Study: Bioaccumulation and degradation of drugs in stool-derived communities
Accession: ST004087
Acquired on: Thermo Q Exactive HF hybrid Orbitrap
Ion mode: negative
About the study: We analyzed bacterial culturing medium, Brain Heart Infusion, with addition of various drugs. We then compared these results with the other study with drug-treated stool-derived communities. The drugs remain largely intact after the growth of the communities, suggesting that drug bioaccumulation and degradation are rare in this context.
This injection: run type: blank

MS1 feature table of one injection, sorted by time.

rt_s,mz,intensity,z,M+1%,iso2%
168,186.9335,6.7e4,-,-,-
168,112.9895,6.7e4,-,-,-
168,205.0303,6.0e4,-,-,-
168,185.9468,5.7e4,-,-,-
168,108.0503,5.2e4,-,-,-
168,381.0336,4.8e4,-,-,-
168,301.9588,4.0e4,-,-,-
168,203.9365,3.6e4,-,-,-
168,387.0254,3.2e4,-,-,-
168,234.9235,3.1e4,-,-,-
168,223.9689,2.6e4,-,-,-
168,349.0130,2.4e4,-,-,-
168,118.0219,2.0e4,-,-,-
169,233.9298,1.5e5,-,-,-
169,313.0458,1.2e5,-,-,-
169,310.0384,1.0e5,-,-,-
169,369.0777,9.4e4,-,-,-
169,133.0135,9.1e4,-,-,-
169,152.9997,7.4e4,-,-,-
169,157.9306,7.2e4,-,-,-
169,390.8705,7.2e4,-,-,-
169,131.0455,6.5e4,-,-,-
169,111.0080,5.7e4,-,-,-
169,261.0419,5.6e4,-,-,-
169,151.0765,5.2e4,-,-,-
169,331.0227,4.9e4,-,-,-
169,202.9970,4.8e4,-,-,-
169,259.0012,4.8e4,-,-,-
169,103.0028,4.6e4,-,-,-
169,143.9513,3.7e4,-,-,-
169,188.9975,3.7e4,-,-,-
169,167.0155,3.5e4,-,-,-
169,271.0214,3.4e4,-,-,-
169,142.9433,3.2e4,-,-,-
169,61.9785,3.1e4,-,-,-
169,115.0028,2.7e4,-,-,-
169,173.0814,2.6e4,-,-,-
169,127.0142,2.5e4,-,-,-
169,126.0189,2.5e4,-,-,-
169,124.9542,2.4e4,-,-,-
169,283.0221,2.3e4,-,-,-
169,157.0500,2.2e4,-,-,-
169,160.0610,2.1e4,-,-,-
169,152.9963,2.1e4,-,-,-
169,269.0236,2.1e5,-,-,-
169,186.9891,2.1e5,-,-,-
169,353.0561,1.9e5,-,-,-
169,365.0826,1.9e5,-,-,-
169,285.0397,1.7e5,-,-,-
169,263.0577,1.6e5,-,-,-
169,204.9997,1.6e5,-,-,-
169,238.9606,1.4e5,-,-,-
169,375.0382,1.2e5,-,-,-
169,170.9905,1.2e5,-,-,-
169,379.0331,1.0e5,-,-,-
169,291.0060,1.0e5,-,-,-
169,247.0415,7.5e4,-,-,-
169,318.0999,6.0e4,-,-,-
169,150.0614,5.6e4,-,-,-
169,192.9110,5.5e4,-,-,-
169,265.9796,5.3e4,-,-,-
169,357.9803,5.1e4,-,-,-
169,123.0192,4.4e4,-,-,-
169,316.9091,3.7e4,-,-,-
169,159.0656,2.4e4,-,-,-
169,130.0603,2.1e4,-,-,-
170,288.9826,2.0e5,-,-,-
170,316.9770,2.0e5,-,-,-
170,216.8535,1.8e5,-,-,-
170,207.0230,1.3e5,-,-,-
170,250.9896,9.7e4,-,-,-
170,226.9783,9.4e4,-,-,-
170,256.0243,8.7e4,-,-,-
170,229.0049,5.6e4,-,-,-
170,235.0035,3.8e4,-,-,-
170,175.9807,3.1e4,-,-,-
170,297.9247,3.0e4,-,-,-
170,213.8795,2.1e5,-,-,-
170,307.0216,1.5e5,-,-,-
170,384.9646,8.2e4,-,-,-
170,274.8913,5.0e4,-,-,-
170,172.9101,3.5e4,-,-,-
170,214.0330,3.2e4,-,-,-
170,162.9818,2.4e4,-,-,-
170,68.0132,2.4e4,-,-,-
170,177.9025,1.8e5,-,-,-
170,215.8766,8.7e4,-,-,-
170,214.8795,4.3e4,-,-,-
170,325.8622,3.0e4,-,-,-
170,218.8531,2.7e4,-,-,-
170,89.9248,2.1e4,-,-,-
171,240.9108,8.4e4,-,-,-
171,262.9119,4.6e4,-,-,-
171,174.8866,3.7e4,-,-,-
171,182.8961,3.6e4,-,-,-
171,162.8385,3.3e4,-,-,-
171,280.8984,3.0e4,-,-,-
171,265.9508,2.5e4,-,-,-
171,197.8895,2.3e4,-,-,-
171,385.8736,2.2e4,-,-,-
171,229.9010,2.1e4,-,-,-
171,180.8991,1.4e5,-,-,-
171,207.9183,9.0e4,-,-,-
171,170.9436,7.9e4,-,-,-
171,170.8327,6.9e4,-,-,-
171,136.9090,5.8e4,-,-,-
171,168.8357,5.2e4,-,-,-
171,104.9530,4.4e4,-,-,-
171,349.8674,4.1e4,-,-,-
171,285.9087,3.9e4,-,-,-
171,170.8704,3.8e4,-,-,-
171,160.8414,3.6e4,-,-,-
171,396.8916,3.5e4,-,-,-
171,187.8606,3.4e4,-,-,-
171,272.8832,3.3e4,-,-,-
171,248.8870,3.0e4,-,-,-
171,472.8341,2.9e4,-,-,-
171,87.9244,2.8e4,-,-,-
171,340.8358,2.6e4,-,-,-
171,333.9382,2.6e4,-,-,-
172,326.9034,2.2e5,1,9,35
172,394.8908,1.2e5,-,-,-
172,336.8587,3.6e4,-,-,-
172,84.9898,3.0e4,-,-,-
172,238.8699,2.4e4,-,-,-
172,172.8673,2.2e4,-,-,-
172,209.9186,2.1e4,-,-,-
172,372.8081,2.1e4,-,-,-
172,169.0613,2.1e4,-,-,-
172,184.9154,1.2e5,-,-,-
172,387.1147,5.2e4,-,-,-
172,384.9354,4.4e4,-,-,-
172,172.8298,4.1e4,-,-,-
172,316.8746,3.7e4,-,-,-
172,275.9060,3.4e4,-,-,-
172,238.9316,3.3e4,-,-,-
172,320.8900,3.2e4,-,-,-
172,310.9313,3.0e4,-,-,-
172,249.9640,2.5e4,-,-,-
172,127.0142,2.4e4,-,-,-
172,138.9061,2.2e4,-,-,-
172,332.9222,2.1e4,-,-,-
172,316.9480,1.2e5,-,-,-
172,119.9461,1.2e5,-,-,-
172,335.8913,5.0e4,-,-,-
172,386.8415,4.8e4,-,-,-
172,408.8234,4.8e4,-,-,-
172,338.8593,3.2e4,-,-,-
172,330.8992,3.0e4,-,-,-
172,343.8936,3.0e4,-,-,-
172,462.8786,2.7e4,-,-,-
172,90.9991,2.6e4,-,-,-
172,224.9082,2.5e4,-,-,-
172,136.8622,2.4e4,-,-,-
172,301.0119,2.3e4,-,-,-
172,146.9979,2.1e4,-,-,-
173,102.9559,1.5e5,-,-,-
173,260.9162,8.5e4,-,-,-
173,242.9434,6.5e4,-,-,-
173,388.8419,3.3e4,-,-,-
173,306.9193,3.2e4,-,-,-
173,239.9029,3.0e4,-,-,-
173,100.9149,2.7e4,-,-,-
173,198.9663,2.5e4,-,-,-
173,98.9059,2.3e4,-,-,-
173,303.8962,2.0e4,-,-,-
173,256.9206,3.1e4,-,-,-
173,188.9124,2.7e4,-,-,-
173,172.9408,2.5e4,-,-,-
173,257.8565,2.4e4,-,-,-
174,312.9268,2.7e4,-,-,-
174,237.8975,7.3e4,-,-,-
174,322.9140,5.9e4,-,-,-
174,400.8569,5.7e4,-,-,-
174,200.0172,3.7e4,-,-,-
174,111.0077,3.4e4,-,-,-
174,173.9651,3.0e4,-,-,-
174,170.9868,2.0e4,-,-,-
174,304.8750,3.7e4,-,-,-
174,221.9993,3.3e4,-,-,-
174,251.9891,2.8e4,-,-,-
174,231.9546,2.4e4,-,-,-
174,244.8978,2.1e4,-,-,-
175,332.8695,1.2e5,-,-,-
175,406.8230,3.5e4,-,-,-
175,222.9155,3.0e4,-,-,-
175,322.8404,2.4e4,-,-,-
175,205.0089,2.3e4,-,-,-
175,402.8572,2.1e4,-,-,-
175,152.9963,2.0e4,-,-,-
175,254.9265,1.2e5,-,-,-
175,197.8946,5.3e4,-,-,-
175,436.8126,4.0e4,-,-,-
175,156.9247,3.8e4,-,-,-
175,281.8723,3.3e4,-,-,-
175,249.9347,3.3e4,-,-,-
175,356.8465,2.7e4,-,-,-
175,266.9056,2.5e4,-,-,-
175,332.9606,2.4e4,-,-,-
175,284.9161,2.2e5,-,-,-
